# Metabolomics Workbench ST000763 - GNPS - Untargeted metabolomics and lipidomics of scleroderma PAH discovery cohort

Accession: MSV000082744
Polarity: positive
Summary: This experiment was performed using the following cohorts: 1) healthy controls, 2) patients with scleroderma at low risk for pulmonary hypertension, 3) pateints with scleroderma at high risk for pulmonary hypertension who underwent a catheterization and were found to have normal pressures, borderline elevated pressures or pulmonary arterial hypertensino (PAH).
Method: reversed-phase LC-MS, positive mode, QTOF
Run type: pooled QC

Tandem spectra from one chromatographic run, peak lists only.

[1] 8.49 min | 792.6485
88.0780 ... 5 / 88.1136 ... 35 / 184.0718 ... 18
310.3089 ... 42 / 369.3544 ... 8 / 385.2733 ... 33
491.3722 ... 45 / 493.3852 ... 98 / 495.4022 ... 20
519.4028 ... 100 / 577.5151 ... 52 / 603.5346 ... 50
606.5471 ... 5 / 607.5562 ... 11 / 609.5174 ... 5
651.5281 ... 9 / 668.6546 ... 5 / 774.5507 ... 5
775.5927 ... 4 / 775.6422 ... 13

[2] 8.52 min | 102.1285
58.0686 ... 20 / 60.0484 ... 43 / 60.0845 ... 19
72.0831 ... 4 / 74.0986 ... 15 / 102.1298 ... 100

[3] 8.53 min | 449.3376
59.0639 ... 61 / 366.2072 ... 8 / 366.2315 ... 4
419.3170 ... 9 / 449.3365 ... 100

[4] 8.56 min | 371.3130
59.0625 ... 100 / 88.1095 ... 24 / 100.1126 ... 56
101.0645 ... 28 / 129.0558 ... 22 / 147.0600 ... 7
199.1498 ... 8 / 241.1824 ... 18 / 297.1764 ... 10
353.1016 ... 11

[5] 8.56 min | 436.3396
84.0832 ... 20 / 149.0213 ... 73 / 169.9093 ... 14
271.9661 ... 9 / 279.1580 ... 30 / 353.1852 ... 14
391.2845 ... 100

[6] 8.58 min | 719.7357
88.1136 ... 23 / 184.0741 ... 8 / 185.0772 ... 4
266.2853 ... 2 / 282.2792 ... 9 / 283.2827 ... 8
308.2913 ... 2 / 333.2006 ... 7 / 334.2058 ... 2
339.2913 ... 5 / 340.2889 ... 5 / 340.3143 ... 2
369.3552 ... 24 / 370.3503 ... 19 / 463.3620 ... 2
602.6157 ... 4 / 604.5367 ... 1 / 614.6000 ... 4
614.6301 ... 6 / 618.6138 ... 16 / 618.6368 ... 2
620.6251 ... 8 / 632.6343 ... 34 / 656.6276 ... 1
701.5206 ... 2 / 702.5509 ... 21 / 717.2355 ... 3
719.7361 ... 100

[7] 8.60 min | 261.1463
71.9538 ... 8 / 88.1129 ... 8 / 96.9919 ... 9
98.9761 ... 100 / 99.9801 ... 11 / 99.9889 ... 5
140.0020 ... 17 / 141.0062 ... 19 / 141.0377 ... 13
158.9948 ... 51 / 159.0284 ... 18 / 159.0379 ... 9
160.0010 ... 31 / 160.0339 ... 17 / 200.0584 ... 6
201.0575 ... 14 / 201.0718 ... 6 / 220.1027 ... 13

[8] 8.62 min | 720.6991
59.0637 ... 9 / 184.0724 ... 3 / 317.2091 ... 11
335.2150 ... 11 / 369.3522 ... 78 / 579.5338 ... 61
601.6107 ... 4 / 619.6260 ... 19 / 621.6213 ... 5
633.6327 ... 4 / 644.6379 ... 6 / 685.5667 ... 5
703.5617 ... 26 / 720.6923 ... 100

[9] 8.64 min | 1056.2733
281.0476 ... 3 / 297.0732 ... 1 / 355.0700 ... 18
371.1033 ... 14 / 415.0295 ... 1 / 429.0808 ... 6
445.1146 ... 15 / 595.1396 ... 1 / 738.6321 ... 1
1052.8801 ... 4 / 1056.2660 ... 100

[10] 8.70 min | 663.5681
262.2504 ... 6 / 264.2678 ... 3 / 265.2699 ... 3
277.2120 ... 5 / 278.2837 ... 2 / 279.2867 ... 2
280.2641 ... 2 / 291.2905 ... 3 / 293.2230 ... 2
295.2312 ... 2 / 367.3307 ... 2 / 369.3520 ... 28
381.3433 ... 3 / 430.3776 ... 4 / 439.2021 ... 5
445.3666 ... 5 / 446.3678 ... 4 / 495.2684 ... 8
549.4630 ... 5 / 551.3380 ... 6 / 607.3738 ... 4
607.3969 ... 10 / 615.6291 ... 2 / 627.6240 ... 7
645.5599 ... 12 / 645.6174 ... 9 / 645.6393 ... 30
663.5700 ... 100

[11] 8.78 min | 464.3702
74.0988 ... 96 / 88.1158 ... 8 / 100.1103 ... 5
341.0170 ... 12 / 343.0246 ... 27 / 429.0862 ... 10
431.0876 ... 17 / 447.1095 ... 26 / 447.1349 ... 21
464.3695 ... 100

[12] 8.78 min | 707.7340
59.0625 ... 6 / 88.1137 ... 23 / 100.1108 ... 5
184.0737 ... 14 / 262.2445 ... 5 / 268.2985 ... 10
337.2732 ... 5 / 369.3492 ... 4 / 429.3779 ... 5
468.4154 ... 6 / 524.4839 ... 9 / 590.6040 ... 10
590.6334 ... 16 / 592.5660 ... 5 / 602.6329 ... 8
608.6331 ... 100 / 620.6315 ... 37 / 630.5408 ... 8
644.6345 ... 14 / 662.6333 ... 6 / 672.5945 ... 13
672.6586 ... 6 / 690.5755 ... 7 / 707.7396 ... 50

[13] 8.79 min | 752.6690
74.0985 ... 1 / 88.0773 ... 3 / 88.1134 ... 15
100.1131 ... 2 / 102.1295 ... 2 / 264.2694 ... 2
265.2732 ... 1 / 282.2767 ... 1 / 361.2734 ... 5
392.2957 ... 3 / 495.4397 ... 1 / 521.4528 ... 1
523.4558 ... 1 / 549.4864 ... 11 / 611.5377 ... 2
617.6334 ... 1 / 632.6395 ... 2 / 633.6177 ... 1
633.6451 ... 2 / 634.6402 ... 6 / 635.6432 ... 12
651.6509 ... 1 / 652.6603 ... 2 / 653.6596 ... 11
665.5617 ... 2 / 735.5236 ... 1 / 735.6083 ... 1
752.6600 ... 100

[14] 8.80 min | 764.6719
74.0983 ... 1 / 88.1141 ... 1 / 100.1125 ... 15
102.1290 ... 1 / 184.0726 ... 1 / 579.5318 ... 10
623.5124 ... 1 / 647.6528 ... 1 / 659.6425 ... 1
664.6586 ... 1 / 665.6660 ... 3 / 764.6723 ... 100

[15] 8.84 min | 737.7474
88.1137 ... 35 / 264.2688 ... 18 / 614.6222 ... 7
632.6333 ... 80 / 638.6428 ... 3 / 650.6431 ... 29
737.7478 ... 100

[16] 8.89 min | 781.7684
88.1140 ... 5 / 100.1109 ... 7 / 102.1287 ... 5
132.1388 ... 100 / 184.0745 ... 11 / 475.3171 ... 4
476.3246 ... 8 / 576.5082 ... 10 / 597.5020 ... 5
598.4840 ... 26 / 598.5579 ... 9 / 682.6746 ... 10
722.4785 ... 29 / 722.5445 ... 20 / 728.5895 ... 5
728.6205 ... 5 / 746.6215 ... 58 / 764.6069 ... 7
781.7579 ... 72

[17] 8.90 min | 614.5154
100.1134 ... 25 / 238.9687 ... 2 / 264.2672 ... 14
266.9910 ... 1 / 281.0135 ... 4 / 295.0239 ... 3
309.0470 ... 7 / 489.0539 ... 3 / 549.3583 ... 2
554.3250 ... 3 / 563.3340 ... 5 / 563.3585 ... 5
579.3478 ... 2 / 579.3585 ... 4 / 579.3708 ... 5
579.5415 ... 2 / 614.5150 ... 100

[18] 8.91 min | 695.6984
264.2678 ... 6 / 580.5386 ... 100 / 632.6334 ... 20
650.6458 ... 6 / 660.5968 ... 4

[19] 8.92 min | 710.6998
59.0622 ... 7 / 264.2599 ... 3 / 341.2095 ... 16
342.2082 ... 7 / 369.3535 ... 5 / 383.3711 ... 10
408.3197 ... 6 / 411.3398 ... 9 / 412.3549 ... 6
413.3526 ... 10 / 428.3542 ... 4 / 430.3932 ... 3
437.3522 ... 5 / 437.3671 ... 3 / 441.3665 ... 3
465.3943 ... 3 / 550.4894 ... 5 / 551.4975 ... 15
577.5073 ... 8 / 633.6459 ... 6 / 650.5002 ... 3
651.6400 ... 3 / 652.6727 ... 3 / 675.6199 ... 7
675.6572 ... 3 / 692.6477 ... 7 / 693.5905 ... 6
710.7086 ... 100

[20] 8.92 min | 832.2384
221.0845 ... 6 / 266.9975 ... 2 / 281.0513 ... 11
295.1039 ... 1 / 341.0193 ... 4 / 355.0701 ... 32
415.0363 ... 4 / 429.0889 ... 6 / 503.1069 ... 7
577.1225 ... 3 / 815.2147 ... 2 / 832.2385 ... 100

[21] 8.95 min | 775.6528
59.0629 ... 6 / 97.0758 ... 2 / 184.0737 ... 8
262.2533 ... 3 / 280.2674 ... 2 / 445.1999 ... 6
576.5035 ... 3 / 640.6248 ... 5 / 658.6495 ... 36
674.6437 ... 5 / 676.6317 ... 3 / 676.6665 ... 10
715.4550 ... 34 / 715.5526 ... 3 / 716.4615 ... 2
757.5617 ... 3 / 775.6474 ... 100

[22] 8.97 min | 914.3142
100.1141 ... 8 / 631.5024 ... 4 / 832.5931 ... 3
879.7394 ... 28 / 879.7617 ... 1 / 884.0495 ... 4
897.7408 ... 4 / 909.6917 ... 15 / 914.3126 ... 100

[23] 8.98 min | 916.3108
88.1202 ... 7 / 100.1130 ... 50 / 101.1101 ... 6
316.9119 ... 8 / 598.4833 ... 42 / 600.5135 ... 25
602.5093 ... 18 / 603.5281 ... 22 / 633.4405 ... 15
665.2898 ... 8 / 795.4057 ... 13 / 821.4685 ... 65
821.4892 ... 8 / 821.5222 ... 13 / 851.5118 ... 72
853.7339 ... 4 / 856.5797 ... 9 / 863.5709 ... 22
880.7112 ... 26 / 880.7455 ... 59 / 880.7855 ... 29
881.5192 ... 31 / 881.5786 ... 70 / 881.7157 ... 18
881.7451 ... 9 / 881.7744 ... 22 / 899.7507 ... 13
916.2995 ... 100

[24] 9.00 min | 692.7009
59.0630 ... 10 / 88.1117 ... 2 / 100.1176 ... 2
264.1744 ... 4 / 278.2886 ... 3 / 309.3210 ... 2
310.3015 ... 1 / 339.2904 ... 3 / 369.3446 ... 7
369.3686 ... 1 / 393.3379 ... 3 / 395.3264 ... 1
491.3961 ... 1 / 577.5078 ... 4 / 577.5331 ... 7
634.6575 ... 2 / 646.6500 ... 1 / 657.5689 ... 6
657.6612 ... 1 / 674.6015 ... 2 / 674.6629 ... 9
674.6879 ... 5 / 675.6552 ... 1 / 692.7014 ... 100

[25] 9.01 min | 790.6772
88.1136 ... 29 / 100.1131 ... 10 / 100.1223 ... 5
184.0727 ... 50 / 185.0773 ... 9 / 476.3851 ... 5
605.5467 ... 100 / 649.6389 ... 18 / 649.6672 ... 6
674.6384 ... 20 / 689.5532 ... 13 / 689.6040 ... 6
703.5206 ... 6 / 730.4046 ... 7 / 731.5036 ... 24
772.6838 ... 7 / 773.5797 ... 4 / 773.6335 ... 12

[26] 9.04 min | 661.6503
346.3364 ... 6 / 360.3518 ... 6 / 626.6080 ... 100
661.6520 ... 17

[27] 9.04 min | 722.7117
59.0632 ... 11 / 184.0728 ... 1 / 264.2690 ... 1
268.2977 ... 1 / 369.3495 ... 2 / 423.3477 ... 1
425.3632 ... 6 / 435.3478 ... 1 / 449.3631 ... 4
451.3790 ... 1 / 463.3787 ... 2 / 477.4038 ... 1
505.4252 ... 1 / 533.4512 ... 1 / 549.4943 ... 1
561.4855 ... 2 / 575.5024 ... 5 / 579.5339 ... 1
581.5314 ... 1 / 589.5207 ... 1 / 603.5317 ... 1
605.6415 ... 3 / 607.5663 ... 2 / 622.6521 ... 2
623.6510 ... 12 / 646.6511 ... 3 / 704.6863 ... 3
722.7101 ... 100

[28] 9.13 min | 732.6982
88.1129 ... 11 / 100.1136 ... 1 / 184.0738 ... 8
337.2664 ... 1 / 369.3552 ... 1 / 370.3434 ... 1
370.3593 ... 1 / 371.3536 ... 2 / 411.3634 ... 1
435.3845 ... 2 / 463.3977 ... 1 / 547.3306 ... 1
645.6089 ... 2 / 672.5721 ... 1 / 696.5883 ... 1
697.5916 ... 1 / 697.6205 ... 1 / 715.5257 ... 1
715.6162 ... 1 / 715.6682 ... 1 / 732.6949 ... 100

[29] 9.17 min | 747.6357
59.0646 ... 2 / 88.0772 ... 4 / 88.1138 ... 4
89.0789 ... 2 / 161.1336 ... 2 / 184.0708 ... 3
311.3120 ... 1 / 473.3617 ... 4 / 474.3645 ... 11
501.3918 ... 3 / 502.3939 ... 7 / 523.4698 ... 11
524.4739 ... 28 / 641.6271 ... 2 / 648.6536 ... 4
681.6321 ... 6 / 687.6281 ... 5 / 747.6317 ... 100

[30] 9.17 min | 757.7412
83.0873 ... 5 / 100.1131 ... 71 / 697.5839 ... 8
757.7401 ... 100

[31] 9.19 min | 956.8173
88.1126 ... 3 / 184.0726 ... 1 / 429.3716 ... 15
430.3889 ... 1 / 445.3693 ... 3 / 477.3578 ... 1
577.5140 ... 6 / 579.5284 ... 1 / 603.5340 ... 10
605.5464 ... 1 / 611.4592 ... 1 / 637.4850 ... 1
639.4830 ... 1 / 639.5075 ... 1 / 641.5081 ... 1
645.4832 ... 3 / 647.5017 ... 4 / 657.5131 ... 3
665.5055 ... 1 / 683.5274 ... 2 / 897.6430 ... 1
903.7616 ... 1 / 921.7474 ... 4 / 939.7460 ... 3
956.8066 ... 100

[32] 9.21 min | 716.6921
59.0635 ... 23 / 165.0929 ... 1 / 716.6902 ... 100

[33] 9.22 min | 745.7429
88.0771 ... 100 / 88.1137 ... 76 / 184.0714 ... 7
687.5766 ... 6

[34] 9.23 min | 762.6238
184.0727 ... 10 / 463.3761 ... 26 / 465.3911 ... 89
491.4056 ... 44 / 517.4244 ... 8 / 519.4375 ... 37
545.4534 ... 47 / 547.4740 ... 10 / 573.4825 ... 36
575.5004 ... 6 / 601.5132 ... 22 / 680.6156 ... 100
702.5995 ... 6 / 745.6271 ... 15

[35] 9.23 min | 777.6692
59.0627 ... 8 / 264.2656 ... 14 / 292.3008 ... 9
571.4705 ... 6 / 630.6497 ... 5 / 642.6481 ... 7
660.6621 ... 100 / 678.6685 ... 35

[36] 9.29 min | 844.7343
83.0867 ... 1 / 100.1126 ... 11 / 184.0720 ... 1
786.5978 ... 1 / 827.6739 ... 2 / 844.7349 ... 100

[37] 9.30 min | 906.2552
207.0329 ... 1 / 221.0846 ... 3 / 266.9986 ... 1
281.0510 ... 4 / 295.1038 ... 1 / 341.0173 ... 5
355.0693 ... 13 / 415.0350 ... 1 / 429.0876 ... 19
503.1057 ... 2 / 889.2304 ... 1 / 906.2574 ... 100

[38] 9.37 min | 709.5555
135.1155 ... 2 / 161.1362 ... 2 / 243.2081 ... 2
277.2162 ... 6 / 278.2173 ... 4 / 295.2265 ... 13
296.2319 ... 11 / 341.2093 ... 12 / 369.3508 ... 28
370.3541 ... 38 / 664.4354 ... 2 / 664.5721 ... 6
709.5519 ... 100

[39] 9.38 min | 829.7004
59.0642 ... 4 / 167.1535 ... 1 / 184.0747 ... 8
429.3796 ... 1 / 430.3725 ... 1 / 509.4531 ... 1
523.4487 ... 1 / 549.3793 ... 1 / 549.4030 ... 1
573.3817 ... 1 / 623.4972 ... 1 / 646.4901 ... 1
685.5300 ... 1 / 711.6014 ... 1 / 712.6307 ... 4
744.6362 ... 1 / 769.5150 ... 2 / 769.5690 ... 1
769.6029 ... 1 / 770.4847 ... 1 / 770.5958 ... 1
793.5693 ... 1 / 793.5996 ... 1 / 793.6420 ... 1
811.7307 ... 1 / 812.6281 ... 1 / 812.6941 ... 1
829.6963 ... 100

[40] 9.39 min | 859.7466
184.0733 ... 6 / 547.4678 ... 47 / 548.4725 ... 100
549.4854 ... 6 / 550.4901 ... 12 / 574.4833 ... 4
575.5058 ... 5 / 576.5060 ... 10 / 600.5022 ... 5
602.5254 ... 6 / 758.5659 ... 7 / 842.6923 ... 28

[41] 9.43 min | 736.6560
74.0992 ... 6 / 179.0016 ... 6 / 184.0750 ... 2
339.2862 ... 2 / 431.2778 ... 11 / 437.3650 ... 2
439.3746 ... 2 / 439.3927 ... 2 / 447.2833 ... 2
463.3714 ... 8 / 465.3984 ... 2 / 495.4494 ... 1
519.4367 ... 5 / 551.5017 ... 7 / 575.5168 ... 1
577.5190 ... 3 / 611.2319 ... 1 / 683.5626 ... 5
701.5759 ... 29 / 701.6302 ... 6 / 718.6042 ... 2
719.5861 ... 3 / 719.6434 ... 1 / 736.6480 ... 100

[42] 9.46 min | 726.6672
88.0786 ... 2 / 88.1137 ... 11 / 155.0102 ... 1
183.1776 ... 1 / 211.1952 ... 1 / 310.3029 ... 1
363.2712 ... 1 / 383.3276 ... 1 / 439.3730 ... 2
453.3872 ... 4 / 453.4184 ... 1 / 467.4063 ... 9
481.4275 ... 11 / 495.4222 ... 1 / 509.4200 ... 1
509.4620 ... 8 / 523.4761 ... 2 / 537.4832 ... 1
543.4637 ... 1 / 551.5002 ... 1 / 667.4683 ... 2
667.4963 ... 1 / 691.5123 ... 1 / 691.6663 ... 1
709.6572 ... 2 / 726.6644 ... 100

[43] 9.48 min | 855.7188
59.0636 ... 4 / 184.0746 ... 2 / 557.4430 ... 1
558.4581 ... 2 / 599.5102 ... 2 / 600.4783 ... 1
600.5121 ... 3 / 768.5875 ... 1 / 770.6358 ... 12
838.6364 ... 1 / 838.6686 ... 1 / 838.7147 ... 2
855.7130 ... 100

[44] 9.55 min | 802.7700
184.0734 ... 6 / 264.2671 ... 5 / 481.4224 ... 5
501.3907 ... 6 / 502.3973 ... 19 / 503.4053 ... 29
505.4268 ... 18 / 507.4425 ... 8 / 520.5001 ... 4
522.5229 ... 10 / 527.4105 ... 10 / 528.4128 ... 28
529.4142 ... 33 / 540.5356 ... 5 / 545.4570 ... 7
561.4896 ... 4 / 573.4887 ... 9 / 577.5182 ... 15
578.5194 ... 75 / 579.5240 ... 100 / 601.5185 ... 62
784.7512 ... 23 / 785.6589 ... 11

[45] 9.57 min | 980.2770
147.0656 ... 1 / 207.0317 ... 1 / 221.0840 ... 4
266.9980 ... 1 / 281.0507 ... 9 / 295.1026 ... 2
341.0169 ... 4 / 355.0685 ... 9 / 369.1227 ... 1
415.0349 ... 2 / 429.0883 ... 14 / 503.1056 ... 12
963.2528 ... 2 / 963.7263 ... 1 / 980.2748 ... 100

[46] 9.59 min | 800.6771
161.1309 ... 2 / 501.3936 ... 12 / 527.4082 ... 16
577.5156 ... 52 / 800.6734 ... 100

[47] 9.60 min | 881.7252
59.0640 ... 3 / 184.0722 ... 2 / 575.5020 ... 2
576.4935 ... 2 / 576.5192 ... 1 / 577.4916 ... 1
597.4843 ... 2 / 599.4910 ... 1 / 603.5116 ... 1
774.5342 ... 2 / 782.5737 ... 1 / 791.5306 ... 1
796.5895 ... 1 / 796.6496 ... 14 / 821.5686 ... 1
821.5834 ... 1 / 821.6647 ... 8 / 822.6048 ... 1
823.6475 ... 1 / 823.6721 ... 3 / 845.6119 ... 2
864.7049 ... 1 / 871.6707 ... 1 / 871.6999 ... 2
881.7272 ... 100

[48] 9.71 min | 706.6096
147.1179 ... 4 / 161.1314 ... 5 / 303.2280 ... 10
321.2411 ... 8 / 325.3040 ... 7 / 367.3372 ... 23
369.3519 ... 100 / 385.3459 ... 16 / 629.5291 ... 5
689.5933 ... 5 / 706.6073 ... 74

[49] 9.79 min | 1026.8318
88.1128 ... 3 / 100.1130 ... 2 / 429.3716 ... 40
430.3817 ... 6 / 445.3682 ... 18 / 446.3734 ... 5
660.4558 ... 2 / 1026.8319 ... 100

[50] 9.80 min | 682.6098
297.2399 ... 5 / 367.3355 ... 16 / 369.3516 ... 100
385.3467 ... 9 / 665.5814 ... 4 / 682.6081 ... 55

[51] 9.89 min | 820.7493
261.2186 ... 6 / 519.4381 ... 16 / 520.4427 ... 43
521.4497 ... 59 / 522.4586 ... 79 / 523.4643 ... 99
524.4749 ... 55 / 525.4774 ... 57 / 545.4564 ... 22
546.4581 ... 78 / 547.4624 ... 100 / 548.4721 ... 35
549.4796 ... 45 / 550.4875 ... 13 / 551.4949 ... 13
573.4876 ... 14 / 574.4896 ... 64 / 575.4938 ... 93
576.5024 ... 30 / 577.5083 ... 46 / 601.5155 ... 9
602.5215 ... 30 / 603.5253 ... 51 / 604.5347 ... 7
605.5397 ... 11 / 785.6907 ... 17 / 803.7017 ... 64
818.1068 ... 6
